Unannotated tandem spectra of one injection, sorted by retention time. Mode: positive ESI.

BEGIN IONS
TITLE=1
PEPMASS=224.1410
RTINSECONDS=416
58.0662 3
60.0803 4
79.0544 12
91.0544 3
93.0703 25
100.1124 3
101.9509 7
119.0494 4
121.0656 28
122.0683 4
137.9648 2
141.9372 3
143.1189 2
147.0535 2
165.0552 100
166.0597 11
189.1605 3
207.0344 4
END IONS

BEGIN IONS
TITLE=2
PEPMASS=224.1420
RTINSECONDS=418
58.0660 6
79.0561 7
92.0434 2
93.0708 28
94.0733 4
100.1126 4
101.9469 3
101.9558 1
102.9265 2
119.0511 2
121.0653 28
138.9719 2
142.9762 2
165.0558 100
166.0594 9
182.9656 2
207.0321 10
208.0326 4
END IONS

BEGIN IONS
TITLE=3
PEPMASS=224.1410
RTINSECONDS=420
58.0667 4
60.0812 4
79.0557 10
80.0593 3
91.0552 3
93.0704 36
94.0739 3
100.1122 5
101.9500 9
102.9238 3
102.9302 3
109.1012 2
119.0514 4
121.0669 28
137.9645 2
165.0555 100
166.0578 13
182.9638 4
END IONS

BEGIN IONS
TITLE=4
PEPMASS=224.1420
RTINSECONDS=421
58.0641 4
60.0816 3
79.0535 4
91.0540 3
93.0700 40
99.9684 4
100.1118 6
101.9514 6
102.9274 3
119.0487 5
121.0658 36
122.0715 4
137.9633 4
143.9541 3
165.0557 100
166.0604 11
171.0573 3
182.9638 3
END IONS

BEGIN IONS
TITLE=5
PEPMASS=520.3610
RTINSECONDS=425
86.0974 2
104.1076 66
105.1108 3
184.0742 100
185.0781 5
186.0768 1
258.1084 3
337.2753 2
502.3291 26
503.3323 8
504.3359 1
END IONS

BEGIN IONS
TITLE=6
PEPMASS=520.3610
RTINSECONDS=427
86.0952 2
104.1076 64
105.1128 4
184.0740 100
185.0761 6
186.0813 2
186.8509 2
258.1080 2
333.2453 1
337.2768 2
383.6576 1
398.1017 2
481.3309 10
481.4482 1
482.3292 1
502.3277 24
502.3745 1
503.3341 6
END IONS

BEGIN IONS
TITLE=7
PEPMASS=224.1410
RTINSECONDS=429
58.0683 3
79.0545 6
83.0890 2
91.0547 3
93.0713 30
94.0739 3
100.1129 7
101.9511 4
102.9286 3
119.0495 3
121.0651 32
122.0683 6
137.9647 3
138.9758 2
141.9308 3
165.0556 100
166.0597 13
182.9579 2
END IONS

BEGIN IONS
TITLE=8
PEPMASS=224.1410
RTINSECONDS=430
58.0650 4
60.0804 4
79.0547 3
91.0528 2
93.0699 33
94.0749 4
99.9734 3
100.1068 3
100.1144 7
101.9483 7
119.0497 4
120.0501 2
121.0662 28
122.0656 2
138.9672 3
165.0558 100
166.0570 13
200.2370 4
END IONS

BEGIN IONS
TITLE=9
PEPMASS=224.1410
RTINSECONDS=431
58.0651 6
60.0804 3
77.0374 3
79.0547 8
91.0535 4
93.0707 33
94.0762 5
99.9695 3
100.1116 8
101.9530 4
102.9236 3
119.0484 3
121.0655 34
137.9665 3
138.9724 2
141.9342 3
165.0560 100
166.0618 12
END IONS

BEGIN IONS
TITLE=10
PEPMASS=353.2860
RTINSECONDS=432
81.0703 7
95.0859 10
107.0859 6
109.1016 10
121.1018 9
123.1174 8
135.1178 11
147.1168 6
149.1335 12
159.1180 9
161.1329 6
163.1487 9
173.1342 11
187.1488 7
243.2114 21
261.2220 100
262.2256 19
335.2577 6
END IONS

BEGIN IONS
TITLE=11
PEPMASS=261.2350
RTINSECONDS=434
118.9211 9
121.1039 5
123.1195 4
135.1167 8
136.9324 100
138.9386 6
140.9212 10
154.9408 5
159.1215 9
161.1345 4
163.1553 6
177.9554 6
182.1009 9
219.1763 8
220.1028 4
223.8543 4
223.9794 7
243.2118 9
END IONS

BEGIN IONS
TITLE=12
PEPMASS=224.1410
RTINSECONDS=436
58.0649 3
60.0805 4
79.0541 6
91.0533 2
93.0710 28
100.1144 3
101.9515 7
103.0611 2
119.0510 3
121.0652 25
122.0659 2
138.9702 2
141.9345 2
165.0557 100
166.0612 9
182.9581 2
182.9703 2
207.0379 2
END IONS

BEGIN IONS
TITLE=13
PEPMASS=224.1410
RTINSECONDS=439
58.0647 4
60.0805 4
79.0545 9
91.0551 2
93.0704 35
94.0747 4
100.1127 7
101.9513 5
101.9645 3
102.9259 4
119.0469 4
121.0647 34
122.0681 6
137.9621 2
138.9710 3
165.0556 100
166.0584 12
207.0293 3
END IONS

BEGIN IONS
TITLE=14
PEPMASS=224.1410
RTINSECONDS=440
58.0652 5
79.0544 6
85.0320 2
93.0700 37
94.0721 2
99.9686 5
100.1128 5
101.9533 7
119.0480 4
121.0648 38
122.0686 3
137.9625 2
138.9733 3
141.9366 3
143.1201 2
165.0552 100
166.0608 8
182.9626 4
END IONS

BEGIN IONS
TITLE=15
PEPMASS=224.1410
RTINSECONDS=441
79.0558 6
91.0561 4
93.0706 29
94.0739 3
99.9707 3
100.1117 3
101.9495 6
101.9659 2
119.0513 4
121.0659 27
122.0705 3
137.9642 3
138.9637 3
143.9550 3
147.0488 3
165.0562 100
166.0592 9
182.9633 4
END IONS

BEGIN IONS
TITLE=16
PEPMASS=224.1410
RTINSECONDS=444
58.0655 4
60.0811 2
79.0553 7
91.0570 3
93.0702 31
100.1119 7
101.9515 3
102.9264 2
119.0511 5
121.0650 35
137.9673 2
141.9332 4
165.0556 100
166.0593 15
179.1198 3
182.9614 4
183.9633 3
191.1787 3
END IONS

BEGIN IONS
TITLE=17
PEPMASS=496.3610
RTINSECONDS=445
86.0962 2
104.1072 60
105.1101 3
184.0743 100
185.0776 7
186.0792 1
258.1126 3
313.2673 2
419.2520 2
478.3291 28
479.3313 7
480.3324 2
END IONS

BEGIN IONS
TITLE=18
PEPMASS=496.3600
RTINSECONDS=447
104.1076 49
105.1077 3
133.0859 2
184.0744 100
185.0766 2
233.1543 2
236.1426 2
259.0802 2
313.2698 2
334.6566 2
357.1457 5
358.1572 6
377.1515 2
414.7996 2
419.2599 2
467.3178 2
478.3286 21
479.3343 5
END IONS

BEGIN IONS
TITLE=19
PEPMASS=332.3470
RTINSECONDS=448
91.0550 62
234.8696 8
240.2694 100
241.2698 11
249.8785 7
252.8807 40
END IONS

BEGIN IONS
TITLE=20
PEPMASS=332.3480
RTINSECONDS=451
91.0549 37
234.8689 12
240.2679 100
241.2717 13
252.8805 48
END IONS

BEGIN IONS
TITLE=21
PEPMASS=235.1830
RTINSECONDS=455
57.0695 4
123.0442 6
138.0675 4
154.9042 12
177.9189 10
179.1073 100
179.9160 5
180.1097 15
195.0889 9
195.9292 26
197.9283 4
219.1416 4
END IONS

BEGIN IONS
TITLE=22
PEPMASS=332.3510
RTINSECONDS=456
91.0553 45
92.0620 5
93.0693 4
105.0747 4
135.1162 5
151.1476 4
234.8698 15
240.2688 91
240.3018 4
241.2619 6
241.2793 8
245.8797 6
249.8657 4
249.8828 7
250.8738 5
250.8873 5
252.8816 100
293.2088 6
END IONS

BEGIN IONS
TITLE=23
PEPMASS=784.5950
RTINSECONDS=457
184.0741 100
185.0752 9
186.0752 2
273.1871 2
335.2594 1
374.2385 2
513.3650 4
531.3842 1
552.3775 1
605.4186 13
606.4125 7
606.4355 2
607.4334 2
623.4304 19
624.4307 10
625.4413 3
756.5355 2
767.4583 2
END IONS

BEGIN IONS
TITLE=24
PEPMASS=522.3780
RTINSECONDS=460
86.0983 2
104.1077 62
105.1110 4
184.0737 100
185.0755 6
186.0766 2
258.1115 3
339.2910 2
445.2616 1
504.3436 30
505.3494 10
506.3467 2
END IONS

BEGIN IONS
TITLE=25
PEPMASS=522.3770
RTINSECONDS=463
86.0953 7
104.1082 84
105.1091 6
147.1159 6
158.9550 8
184.0745 100
313.2801 10
325.1280 12
341.1795 7
409.2330 9
449.2455 5
481.3887 6
481.8889 6
504.3334 33
504.3635 8
505.3408 21
507.3167 9
514.3035 6
END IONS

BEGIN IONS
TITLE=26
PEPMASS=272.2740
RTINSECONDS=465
62.0598 82
67.0525 7
71.0876 13
81.0675 6
85.1032 7
91.0535 7
95.0870 17
97.1033 8
109.0999 7
123.1189 8
149.9157 5
155.1075 6
193.9073 7
211.2090 10
215.1826 5
254.2460 31
255.2331 100
256.2330 15
END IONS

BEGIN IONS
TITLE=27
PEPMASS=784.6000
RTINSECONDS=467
184.0734 100
185.0769 7
186.0783 2
313.2739 2
314.2738 1
507.4062 2
547.0798 2
603.4512 1
605.4180 2
606.4355 1
607.4305 6
623.4256 11
624.4329 5
625.4442 7
626.4539 2
627.4635 1
663.3018 2
751.4720 1
END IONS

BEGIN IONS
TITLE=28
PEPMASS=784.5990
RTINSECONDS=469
184.0740 100
185.0780 10
186.0771 2
227.1271 1
313.2786 2
335.2615 1
411.2098 1
520.3357 1
547.0800 1
583.3347 1
605.4236 3
607.4349 3
623.4310 14
624.4367 6
625.4468 6
626.4504 3
663.3052 2
751.4864 1
END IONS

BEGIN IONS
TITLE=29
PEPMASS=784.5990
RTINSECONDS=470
184.0736 100
185.0758 6
513.3712 1
527.3719 1
547.0822 1
587.4121 1
605.4232 2
606.4185 1
607.4352 3
623.4310 14
624.4393 4
625.4503 7
626.4572 1
650.6022 1
663.3031 1
769.4909 2
END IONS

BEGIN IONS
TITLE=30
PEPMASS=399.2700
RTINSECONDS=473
55.0544 2
57.0698 4
83.0863 11
98.9855 6
101.0970 22
102.0982 1
125.0023 2
143.0106 11
199.0739 100
200.0786 7
201.0798 1
225.0890 2
243.1013 3
283.2619 3
299.1620 54
300.1649 7
357.1465 5
358.1476 1
END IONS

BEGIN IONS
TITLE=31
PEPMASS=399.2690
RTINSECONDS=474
57.0699 4
83.0847 14
89.0582 3
98.9826 3
101.0966 22
124.9993 3
143.0114 13
199.0739 100
200.0771 8
225.0932 2
226.0785 2
243.0975 4
283.2657 4
299.1621 53
300.1643 6
300.1789 4
357.1478 13
358.1536 3
END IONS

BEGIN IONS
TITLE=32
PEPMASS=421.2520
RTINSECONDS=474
112.0767 6
146.9840 31
177.1677 5
184.0755 8
203.0480 20
221.0555 14
229.1902 5
257.0356 8
269.1397 5
297.1039 6
321.1449 100
322.1524 9
323.1502 11
338.1686 6
341.1736 12
342.1818 5
347.1811 7
375.2003 7
END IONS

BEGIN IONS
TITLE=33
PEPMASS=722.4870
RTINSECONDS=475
184.0744 100
185.0775 7
551.5031 2
END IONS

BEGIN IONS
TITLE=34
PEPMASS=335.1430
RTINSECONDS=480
67.0538 10
79.0530 8
81.0706 21
83.0886 7
95.0877 23
105.0706 8
107.0832 8
107.0917 8
109.1016 20
135.1189 12
137.1331 6
147.1161 7
163.1522 6
234.8694 16
236.8656 10
252.8819 100
254.8771 51
261.2229 8
END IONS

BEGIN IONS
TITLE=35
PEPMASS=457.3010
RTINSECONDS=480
71.0501 6
83.0862 24
101.0604 8
111.0449 31
129.0556 80
141.0918 15
147.0658 13
193.1226 8
211.1335 100
212.1364 13
229.1436 78
230.1477 10
311.2190 6
329.2315 15
339.1814 18
357.1944 8
421.2580 6
439.2684 20
END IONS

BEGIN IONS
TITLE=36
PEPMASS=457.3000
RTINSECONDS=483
71.0500 4
83.0863 24
101.0595 9
111.0443 35
129.0551 73
141.0924 17
147.0667 14
193.1230 9
211.1332 100
212.1360 13
229.1440 72
230.1479 8
329.2326 13
339.1808 17
357.1880 7
421.2572 7
439.2702 16
440.2713 4
END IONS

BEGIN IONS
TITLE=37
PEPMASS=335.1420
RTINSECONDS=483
81.0707 10
95.0861 13
105.0703 10
107.0857 9
121.1010 10
125.0253 7
125.0959 6
133.1026 7
142.9497 7
149.1322 5
159.1182 4
166.1306 13
234.8707 18
236.8752 5
252.8810 100
254.8778 27
256.8861 5
261.2192 5
END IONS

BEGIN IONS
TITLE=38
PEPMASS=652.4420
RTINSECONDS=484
184.0738 100
185.0671 2
185.0782 6
186.0828 1
313.2754 1
637.4734 1
END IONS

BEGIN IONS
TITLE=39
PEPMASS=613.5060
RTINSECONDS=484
95.0855 12
109.1020 10
121.1015 11
123.1193 12
173.1304 12
259.2047 22
261.2210 36
333.2448 24
335.1278 14
335.2581 100
336.2594 16
337.2745 42
338.2781 13
521.4378 19
539.4476 17
540.4422 10
595.4698 75
596.4762 43
END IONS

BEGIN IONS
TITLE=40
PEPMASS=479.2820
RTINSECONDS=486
125.0975 56
171.1032 100
227.1269 51
239.2350 19
311.2584 95
441.3000 60
442.3062 18
447.2431 17
END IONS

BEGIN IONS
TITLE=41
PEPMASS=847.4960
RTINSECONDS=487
184.0744 100
END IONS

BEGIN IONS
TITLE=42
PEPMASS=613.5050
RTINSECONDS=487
109.1021 10
121.1020 10
135.1183 14
147.1173 12
149.1343 14
241.1904 12
243.2091 13
259.2056 24
261.2200 31
317.2471 10
333.2431 37
335.2561 88
336.2605 14
337.2724 47
521.4370 21
539.4460 12
595.4761 100
596.4774 52
END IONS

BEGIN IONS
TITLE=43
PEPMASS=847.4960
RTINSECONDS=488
184.0728 100
END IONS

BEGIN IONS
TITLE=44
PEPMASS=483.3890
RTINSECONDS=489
71.0861 5
81.0715 9
83.0859 5
85.1022 6
95.0876 10
97.1009 17
107.0864 6
109.1010 10
123.1175 8
125.0965 45
135.0815 5
171.1022 100
172.1057 10
227.1273 31
239.2361 18
311.2572 14
312.2618 6
313.2736 13
END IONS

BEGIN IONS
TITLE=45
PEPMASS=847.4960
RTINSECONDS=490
184.0737 100
313.2725 13
577.5180 34
578.5143 15
587.4676 10
829.5422 14
830.5249 11
830.5599 29
831.5681 20
END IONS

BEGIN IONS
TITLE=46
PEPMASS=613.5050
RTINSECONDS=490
81.0709 10
109.1021 11
121.1035 11
123.1180 10
159.1175 13
243.2138 10
259.2057 30
261.2194 44
333.2422 32
334.2482 10
335.2574 94
336.2641 27
337.2724 40
338.2794 11
521.4341 20
539.4445 17
595.4722 100
596.4729 36
END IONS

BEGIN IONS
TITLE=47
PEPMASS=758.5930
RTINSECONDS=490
184.0739 100
185.0778 6
186.0735 1
END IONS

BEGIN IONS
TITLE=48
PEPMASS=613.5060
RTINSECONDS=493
109.1024 16
145.1019 13
149.1326 12
161.1361 12
259.2059 34
261.2225 23
262.2257 12
333.2430 26
335.2576 100
336.2610 33
337.2762 40
338.2737 16
521.4387 20
522.4390 12
539.4429 13
595.4717 93
596.4724 55
597.4790 15
END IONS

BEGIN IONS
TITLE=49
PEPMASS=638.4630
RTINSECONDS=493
184.0741 100
185.0773 6
186.0790 1
601.2588 2
623.5151 1
END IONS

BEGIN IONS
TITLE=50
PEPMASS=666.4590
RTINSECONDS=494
184.0743 100
184.1128 2
185.0777 6
186.0792 1
END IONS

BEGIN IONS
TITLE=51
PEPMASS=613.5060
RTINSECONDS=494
109.1029 12
121.1002 12
123.1182 9
243.2112 11
259.2066 33
260.2128 9
261.2201 44
333.2433 39
335.2589 100
336.2644 20
337.2712 51
503.3715 10
521.4323 26
522.4379 10
529.3888 12
539.4446 26
595.4730 89
596.4760 46
END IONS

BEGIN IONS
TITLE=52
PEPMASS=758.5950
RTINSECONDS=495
184.0742 100
185.0769 7
186.0777 1
END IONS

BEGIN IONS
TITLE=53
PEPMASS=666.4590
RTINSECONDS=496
184.0742 100
184.1135 3
185.0771 6
END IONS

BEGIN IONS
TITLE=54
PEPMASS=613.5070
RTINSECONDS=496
95.0849 10
121.1000 8
173.1345 8
241.1945 9
259.2057 36
261.2210 43
262.2284 11
333.2440 34
335.2581 79
336.2595 12
337.2755 49
338.2771 15
503.3688 15
521.4317 23
539.4415 8
543.4039 9
595.4709 100
596.4749 41
END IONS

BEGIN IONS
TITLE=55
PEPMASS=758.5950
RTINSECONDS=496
184.0744 100
185.0773 7
186.0773 1
END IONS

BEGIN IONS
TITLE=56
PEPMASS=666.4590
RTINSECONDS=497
184.0744 100
185.0780 7
END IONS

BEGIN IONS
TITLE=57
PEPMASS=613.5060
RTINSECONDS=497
109.1030 11
123.1150 10
243.2134 12
259.2061 35
261.2225 43
333.2443 31
334.2477 13
335.2592 100
336.2617 18
337.2743 50
338.2764 13
503.3692 10
521.4364 26
522.4345 12
539.4476 12
595.4721 95
596.4764 42
597.4838 11
END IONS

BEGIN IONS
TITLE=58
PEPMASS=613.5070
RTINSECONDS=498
109.1019 10
161.1326 12
259.2061 27
261.2213 44
262.2255 12
333.2408 30
335.2586 92
336.2611 24
337.2728 60
338.2777 11
503.3735 18
521.4341 17
522.4426 12
539.4437 15
540.4489 10
543.4042 13
595.4734 100
596.4722 42
END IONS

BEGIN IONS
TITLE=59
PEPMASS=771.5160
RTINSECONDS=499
184.0733 100
195.0055 48
335.2546 35
609.4581 20
611.4653 26
END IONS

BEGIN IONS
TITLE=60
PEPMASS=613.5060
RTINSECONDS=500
95.0868 11
241.1932 13
259.2050 31
261.2207 35
262.2239 10
333.2425 25
335.2580 100
336.2611 18
337.2732 52
338.2776 11
489.3569 11
503.3733 14
517.3859 11
521.4341 22
539.4429 16
595.4719 89
596.4725 37
597.4750 14
END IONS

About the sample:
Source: Camellia sinensis
Sample: material: green tea
Title: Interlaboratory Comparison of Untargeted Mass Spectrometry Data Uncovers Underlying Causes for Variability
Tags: natural products, green tea, comparison
